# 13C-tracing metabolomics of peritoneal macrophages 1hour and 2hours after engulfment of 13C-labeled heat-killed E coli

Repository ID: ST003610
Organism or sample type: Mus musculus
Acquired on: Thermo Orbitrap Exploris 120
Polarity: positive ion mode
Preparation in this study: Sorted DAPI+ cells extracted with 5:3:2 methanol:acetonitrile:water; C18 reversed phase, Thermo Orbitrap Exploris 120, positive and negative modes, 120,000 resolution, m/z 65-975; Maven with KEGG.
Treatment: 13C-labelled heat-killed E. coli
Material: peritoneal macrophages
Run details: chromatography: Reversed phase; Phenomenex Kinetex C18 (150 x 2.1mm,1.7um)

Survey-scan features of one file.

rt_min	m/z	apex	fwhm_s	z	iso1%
0.81	142.967	7.4e4	11	-	-
0.82	128.951	2.7e5	11	-	-
0.82	184.986	2.5e5	58	-	-
0.82	169.977	1.7e5	27	-	-
0.82	255.232	1.0e5	65	-	-
0.84	173.980	7.9e4	12	-	-
0.85	98.014	1.3e5	44	-	-
0.85	111.020	1.0e6	2	-	-
0.86	110.020	9.8e5	10	-	-
0.86	137.119	5.5e4	9	-	-
0.87	202.078	7.8e5	8	-	-
0.88	136.115	7.5e4	8	-	-
0.88	112.520	6.1e4	3	-	-
0.88	138.122	7.2e5	10	-	-
0.88	176.038	7.0e4	10	-	-
0.89	182.985	6.5e5	13	-	-
0.89	154.990	3.4e5	13	-	-
0.89	91.113	7.5e4	8	-	-
0.89	146.961	7.2e4	56	-	-
0.90	156.991	7.7e4	53	-	-
0.91	112.018	4.4e5	5	-	-
0.92	110.020	1.0e6	3	-	-
0.92	100.510	6.0e5	4	-	-
0.92	99.531	3.1e5	9	-	-
0.93	132.099	6.6e4	2	-	-
0.93	239.103	1.2e5	6	1	15
0.94	110.020	1.1e6	3	-	-
0.95	113.964	6.3e5	9	-	-
0.96	221.095	5.4e4	11	-	-
0.97	261.145	2.0e5	6	-	-
0.98	203.139	1.9e5	7	-	-
0.99	186.956	5.2e5	4	-	-
0.99	111.020	1.0e6	1	-	-
0.99	81.521	8.6e5	2	-	-
0.99	189.123	2.9e5	7	1	9
1.00	202.078	7.9e5	16	-	-
1.00	218.139	8.1e4	6	-	-
1.00	322.107	6.9e4	5	-	-
1.01	232.980	8.2e4	6	-	-
1.02	90.009	1.5e5	33	-	-
1.02	111.021	1.0e6	2	-	-
1.03	269.113	1.1e5	5	1	13
1.03	111.020	1.1e6	2	-	-
1.04	81.521	9.3e5	3	-	-
1.05	82.537	7.3e5	19	-	-
1.05	195.993	2.0e5	24	-	-
1.05	97.515	2.8e5	38	-	-
1.06	100.014	1.0e5	57	-	-
1.06	102.034	6.1e5	31	-	-
1.07	81.521	8.9e5	2	-	-
1.07	111.020	1.1e6	2	-	-
1.07	181.996	7.1e4	26	-	-
1.08	253.118	3.7e5	9	1	13
1.08	167.999	7.4e4	53	-	-
1.08	115.964	1.1e5	54	-	-
1.09	112.018	4.4e5	12	-	-
1.09	73.532	1.4e5	36	-	-
1.09	219.019	5.4e4	44	-	-
1.10	294.145	6.4e4	11	-	-
1.11	182.985	7.1e5	8	-	-
1.11	154.990	3.9e5	24	1	5
1.11	81.521	8.7e5	2	-	-
1.11	143.040	6.8e4	53	-	-
1.12	182.985	6.8e5	1	-	-
1.13	201.008	3.0e5	48	-	-
1.13	119.528	5.9e4	34	-	-
1.14	111.020	1.0e6	3	-	-
1.14	158.003	3.2e5	29	-	-
1.14	131.974	2.0e5	56	-	-
1.15	80.050	7.8e4	16	-	-
1.15	279.093	2.5e5	61	-	-
1.15	155.003	6.0e4	47	-	-
1.16	113.964	7.2e5	27	-	-
1.16	186.956	6.4e5	9	-	-
1.16	182.985	7.0e5	7	-	-
1.17	141.959	6.7e5	27	-	-
1.18	217.155	1.0e5	12	1	12
1.19	111.020	9.5e5	4	-	-
1.19	267.134	6.9e4	13	-	-
1.19	99.531	3.5e5	44	-	-
1.20	81.521	8.7e5	6	-	-
1.20	141.959	6.9e5	4	-	-
1.21	186.956	6.9e5	3	-	-
1.22	367.150	5.4e4	13	-	-
1.23	403.233	5.6e5	61	1	21
1.23	425.215	1.1e5	56	-	-
1.23	148.977	2.4e5	46	-	-
1.24	110.542	9.1e4	58	-	-
1.24	100.510	5.9e5	14	-	-
1.25	186.131	6.1e4	50	-	-
1.25	110.020	1.1e6	1	-	-
1.26	81.521	8.4e5	2	-	-
1.26	186.956	7.0e5	2	-	-
1.26	223.064	9.3e4	53	-	-
1.26	88.023	8.3e4	54	-	-
1.26	111.020	8.8e5	2	-	-
1.26	175.116	2.1e5	12	-	-
1.27	121.065	1.5e5	58	-	-
1.27	176.972	5.2e5	31	-	-
1.27	171.993	3.4e5	47	-	-
1.27	91.028	1.2e5	25	-	-
1.28	143.997	9.2e4	60	-	-
1.28	186.956	7.2e5	6	-	-
1.28	156.966	1.3e5	44	-	-
1.29	130.967	2.3e5	46	-	-
1.29	81.521	8.8e5	2	-	-
1.29	158.003	3.2e5	7	-	-
1.30	236.939	6.7e4	41	-	-
1.30	170.488	6.7e4	58	2	14
1.30	112.018	3.5e5	8	-	-
1.31	202.078	7.8e5	5	-	-
1.32	182.985	7.5e5	8	-	-
1.32	87.081	1.6e5	47	-	-
1.32	126.972	1.0e5	57	-	-
1.32	120.081	4.2e5	17	-	-
1.32	175.116	2.3e5	6	-	-
1.33	159.969	3.4e5	36	-	-
1.33	158.003	3.3e5	6	1	6
1.33	130.008	6.5e4	56	-	-
1.33	119.086	2.0e5	61	-	-
1.34	110.020	1.1e6	4	-	-
1.34	83.536	8.9e4	53	-	-
1.36	81.521	8.4e5	4	-	-
1.36	223.988	4.4e5	42	-	-
1.36	176.013	8.4e4	57	-	-
1.36	111.550	5.8e4	50	-	-
1.36	111.020	9.3e5	6	-	-
1.36	82.537	7.4e5	24	-	-
1.36	154.967	1.1e5	53	-	-
1.36	83.038	7.7e4	4	-	-
1.37	154.990	3.4e5	1	-	-
1.37	202.078	7.8e5	4	-	-
1.38	195.993	1.9e5	14	-	-
1.38	224.989	5.5e4	56	-	-
1.38	70.013	3.5e5	56	-	-
1.38	101.096	1.0e5	52	-	-
1.38	114.074	1.0e5	49	-	-
1.38	159.965	7.1e4	43	-	-
1.39	141.959	7.2e5	10	-	-
1.39	110.020	1.1e6	3	-	-
1.39	182.985	7.4e5	2	-	-
1.39	186.956	7.1e5	2	-	-
1.40	81.521	8.8e5	2	-	-
1.40	79.018	4.8e5	56	-	-
1.40	159.969	3.6e5	19	1	3
1.41	154.990	3.4e5	2	1	6
1.41	87.004	2.5e5	52	-	-
1.41	73.532	1.3e5	21	-	-
1.42	102.034	4.5e5	1	-	-
1.42	85.084	7.9e4	48	-	-
1.43	176.972	5.0e5	8	-	-
1.43	110.020	1.1e6	4	-	-
1.44	112.018	3.4e5	2	-	-
1.44	158.003	3.1e5	15	-	-
1.44	202.078	7.7e5	3	-	-
1.44	141.959	7.0e5	15	-	-
1.45	186.956	7.0e5	9	-	-
1.45	195.993	2.0e5	17	-	-
1.47	219.134	3.9e5	10	-	-
1.49	110.020	1.0e6	2	-	-
1.50	182.985	6.7e5	12	-	-
1.50	219.134	4.6e5	5	1	10
1.51	202.078	7.6e5	6	-	-
1.52	182.029	5.8e4	36	-	-
1.52	110.020	1.0e6	6	-	-
1.52	249.127	5.7e4	13	-	-
1.54	199.988	3.2e5	46	-	-
1.54	200.972	3.9e5	57	-	-
1.56	246.145	1.8e5	15	-	-
1.57	182.962	8.4e4	58	-	-
1.59	202.078	7.5e5	2	-	-
1.59	176.972	5.2e5	8	-	-
1.61	186.956	7.8e5	2	1	5
1.61	204.967	1.3e5	38	-	-
1.61	260.161	9.8e4	10	1	13
1.63	186.956	7.6e5	4	-	-
1.63	283.263	1.0e5	64	-	-
1.63	223.988	4.8e5	15	-	-
1.64	111.020	8.7e5	2	-	-
1.64	102.128	2.1e5	3	-	-
1.65	194.118	2.2e5	2	-	-
1.65	578.526	9.5e4	1	-	-
1.65	578.275	8.3e4	1	-	-
1.65	578.025	8.0e4	1	-	-
1.65	210.112	6.3e4	2	-	-
1.66	720.389	1.4e5	1	-	-
1.66	719.887	8.7e4	1	-	-
1.66	223.108	8.9e5	2	1	10
1.66	757.412	2.2e5	1	-	-
1.66	756.409	1.1e5	1	2	116
1.66	755.907	6.8e4	1	-	-
1.66	196.097	6.5e4	2	-	-
1.66	517.275	6.3e4	1	-	-
1.66	224.631	5.8e4	2	-	-
1.66	203.139	5.3e5	3	1	9
1.66	606.546	4.4e5	1	-	-
1.66	485.438	4.3e5	1	-	-
1.66	485.238	4.1e5	1	-	-
1.66	189.123	3.0e5	2	1	9
1.66	237.123	2.9e5	2	1	11
1.66	606.296	2.9e5	1	2	82
1.66	485.639	2.9e5	1	-	-
1.66	494.008	2.6e5	1	-	-
1.66	488.241	2.4e5	1	-	-
1.66	494.258	2.0e5	1	-	-
1.66	485.839	1.4e5	1	-	-
1.66	609.799	1.2e5	1	2	105
1.67	233.150	4.6e5	2	1	11
1.67	610.050	1.6e5	1	-	-
1.67	488.041	1.3e5	1	-	-
1.67	281.150	1.2e5	2	1	17
1.67	488.442	1.2e5	1	-	-
1.67	394.717	1.0e5	1	-	-
1.67	411.955	1.0e5	1	-	-
1.67	638.807	6.3e4	1	-	-
1.67	153.139	7.4e4	2	-	-
1.68	247.129	3.6e5	2	1	12
1.68	261.145	3.4e5	2	1	10
1.68	533.663	1.6e5	1	-	-
1.68	367.870	1.1e5	1	-	-
1.68	286.176	7.1e4	2	-	-
1.68	243.183	5.3e5	1	2	28
1.68	243.134	1.9e5	2	1	12
1.68	231.170	1.4e5	2	-	-
1.68	302.196	5.9e4	1	-	-
1.69	81.521	7.1e5	11	-	-
1.69	256.850	6.7e5	1	3	52
1.69	384.772	2.7e5	1	2	54
1.69	221.170	1.1e5	1	-	-
1.69	661.060	1.0e6	1	-	-
1.69	771.068	9.6e5	1	-	-
1.69	661.203	5.4e5	1	-	-
1.69	770.400	5.3e5	1	-	-
1.69	578.428	5.2e5	1	-	-
1.69	660.487	5.1e5	1	-	-
1.69	578.302	4.9e5	1	-	-
1.69	263.684	4.2e5	1	2	23
1.69	578.177	4.0e5	1	2	43
1.69	578.553	3.9e5	1	-	-
1.69	662.775	3.9e5	1	-	-
1.69	661.346	3.7e5	1	-	-
1.69	646.627	3.6e5	1	-	-
1.69	646.771	2.8e5	1	-	-
1.69	773.070	2.8e5	1	-	-
1.69	924.881	2.7e5	1	-	-
1.69	662.919	2.6e5	1	-	-
1.69	754.231	2.5e5	1	-	-
1.69	263.935	2.5e5	1	-	-
1.69	662.632	2.4e5	1	-	-
1.69	754.064	2.3e5	1	3	97
1.69	663.062	2.2e5	1	-	-
1.69	646.914	2.2e5	1	-	-
1.69	924.479	2.1e5	1	-	-
1.69	772.903	2.1e5	1	3	115
1.69	606.489	2.0e5	1	-	-
1.69	925.081	2.0e5	1	-	-
1.69	566.050	2.0e5	1	-	-
1.69	565.925	2.0e5	1	-	-
1.69	565.799	1.7e5	1	-	-
1.69	351.243	1.7e5	1	3	51
1.69	606.321	1.6e5	1	3	91
1.69	519.848	1.6e5	1	-	-
1.69	519.991	1.5e5	1	-	-
1.69	313.931	1.5e5	1	-	-
1.69	773.404	1.4e5	2	-	-
1.69	754.565	1.3e5	1	-	-
1.69	646.341	1.3e5	1	1	29
1.69	642.336	1.1e5	1	-	-
1.69	647.057	1.1e5	1	-	-
1.69	314.181	1.1e5	1	-	-
1.69	663.205	1.1e5	1	-	-
1.69	662.489	1.0e5	1	-	-
1.69	925.281	1.0e5	1	-	-
1.69	456.645	1.0e5	1	-	-
1.69	580.054	1.0e5	1	-	-
1.69	749.224	9.6e4	1	3	135
1.69	642.766	9.6e4	1	-	-
1.69	642.622	9.4e4	1	-	-
1.69	794.413	8.8e4	1	3	76
1.69	418.573	8.2e4	1	-	-
1.69	526.361	8.1e4	1	2	70
1.69	563.609	7.9e4	1	3	91
1.69	681.213	6.9e4	1	-	-
1.69	565.673	6.7e4	1	-	-
1.70	346.191	6.0e5	1	-	-
1.70	346.442	3.8e5	1	-	-
1.70	252.678	3.3e5	1	2	21
1.70	706.535	3.1e5	1	-	-
1.70	706.368	2.7e5	1	3	83
1.70	461.251	2.6e5	2	3	69
1.70	646.484	2.4e5	1	-	-
1.70	252.929	2.1e5	1	-	-
1.70	584.973	2.0e5	1	3	56
1.70	706.868	1.5e5	1	-	-
1.70	430.235	1.5e5	1	2	37
1.70	242.175	1.4e5	1	3	64
1.70	706.201	1.3e5	1	-	-
1.70	346.693	1.2e5	1	-	-
1.70	336.568	1.2e5	1	3	68
1.70	456.845	1.2e5	1	-	-
1.70	605.889	1.1e5	1	-	-
1.70	701.966	1.1e5	1	-	-
1.70	847.441	8.0e4	1	-	-
1.70	457.046	8.0e4	1	-	-
1.70	708.704	6.7e4	1	3	103
1.70	566.301	5.6e4	1	-	-
1.70	293.191	2.2e5	2	2	27
1.70	290.189	1.6e5	1	3	56
1.70	573.817	1.2e5	1	-	-
1.70	708.871	1.1e5	1	3	76
1.70	730.545	9.0e4	1	-	-
1.70	730.378	9.0e4	1	-	-
1.70	288.688	6.2e4	1	-	-
1.70	499.521	7.2e5	1	2	52
1.70	499.772	7.2e5	1	-	-
1.70	400.019	4.0e5	1	-	-
1.70	399.818	3.8e5	1	-	-
1.70	366.205	3.6e5	1	3	42
1.70	290.152	3.3e5	1	-	-
1.70	400.219	2.3e5	2	-	-
1.70	500.273	1.7e5	1	-	-
1.70	315.204	1.3e5	1	-	-
1.70	613.326	1.3e5	1	-	-
1.70	687.361	1.1e5	1	-	-
1.70	304.864	1.0e5	1	3	56
1.70	400.420	1.0e5	1	-	-
1.70	467.252	5.5e4	1	-	-
1.71	409.219	9.7e5	1	3	61
1.71	445.244	5.2e5	1	-	-
1.71	556.303	4.8e5	1	1	37
1.71	292.192	3.1e5	1	2	24
1.71	280.129	1.5e5	1	-	-
1.71	253.118	9.8e4	1	-	-
1.71	629.826	6.5e4	1	2	89
1.71	460.746	1.1e6	1	-	-
1.71	613.659	8.6e5	1	3	82
1.71	146.118	7.6e5	1	-	-
1.71	556.551	6.5e5	1	2	53
1.71	229.155	6.5e5	1	1	15
1.71	445.443	6.0e5	1	-	-
1.71	434.033	5.7e5	1	-	-
1.71	542.290	5.4e5	1	-	-
1.71	441.788	5.2e5	1	2	47
1.71	542.040	4.8e5	1	2	98
1.71	433.833	4.6e5	1	-	-
1.71	445.642	4.4e5	1	-	-
1.71	223.108	4.0e5	1	-	-
1.71	216.134	3.3e5	1	-	-
1.71	434.234	3.2e5	1	-	-
1.71	459.645	2.6e5	1	-	-
1.71	574.305	2.5e5	1	-	-
1.71	239.149	2.3e5	1	-	-
1.71	459.445	2.2e5	1	-	-
1.71	292.443	2.1e5	1	-	-
1.71	565.603	2.0e5	1	3	82
1.71	459.846	1.9e5	1	-	-
1.71	464.250	1.6e5	1	-	-
1.71	463.999	1.5e5	1	-	-
1.71	281.185	1.3e5	1	-	-
1.71	542.792	1.3e5	1	-	-
1.71	262.119	1.2e5	2	-	-
1.71	582.062	1.0e5	1	-	-
1.71	581.813	9.2e4	1	-	-
1.71	741.734	9.2e4	1	3	103
1.71	618.664	8.5e4	2	-	-
1.71	294.145	8.4e4	1	-	-
1.71	601.315	6.3e4	1	-	-
1.72	556.801	7.1e5	1	-	-
1.72	267.134	5.5e5	1	-	-
1.72	280.186	5.0e5	1	3	36
1.72	689.368	4.4e5	1	3	109
1.72	281.113	2.8e5	1	-	-
1.72	445.843	2.4e5	1	-	-
1.72	201.008	2.1e5	2	-	-
1.72	295.129	1.9e5	1	-	-
1.72	150.128	1.9e5	1	-	-
1.72	521.032	1.6e5	1	-	-
1.72	199.988	1.6e5	2	-	-
1.72	574.054	1.5e5	1	2	96
1.72	520.782	1.4e5	1	-	-
1.72	275.160	1.3e5	1	-	-
1.72	153.139	1.3e5	1	-	-
1.72	184.986	1.3e5	2	-	-
1.72	261.144	1.2e5	1	-	-
1.72	465.850	1.1e5	1	-	-
1.72	400.240	1.1e5	1	-	-
1.72	446.043	9.4e4	2	-	-
1.72	529.580	9.0e4	1	-	-
1.72	171.149	8.7e4	1	-	-
1.72	169.977	7.1e4	1	-	-
1.72	167.013	6.4e4	1	-	-
1.72	276.134	6.1e4	1	-	-
1.72	166.086	5.8e4	1	-	-
1.72	765.403	5.5e4	2	-	-
1.72	84.081	1.1e6	1	-	-
1.72	158.961	7.8e5	1	-	-
1.72	508.527	7.3e5	1	-	-
1.72	237.123	7.0e5	1	-	-
1.72	113.964	6.1e5	2	-	-
1.72	182.985	5.0e5	2	-	-
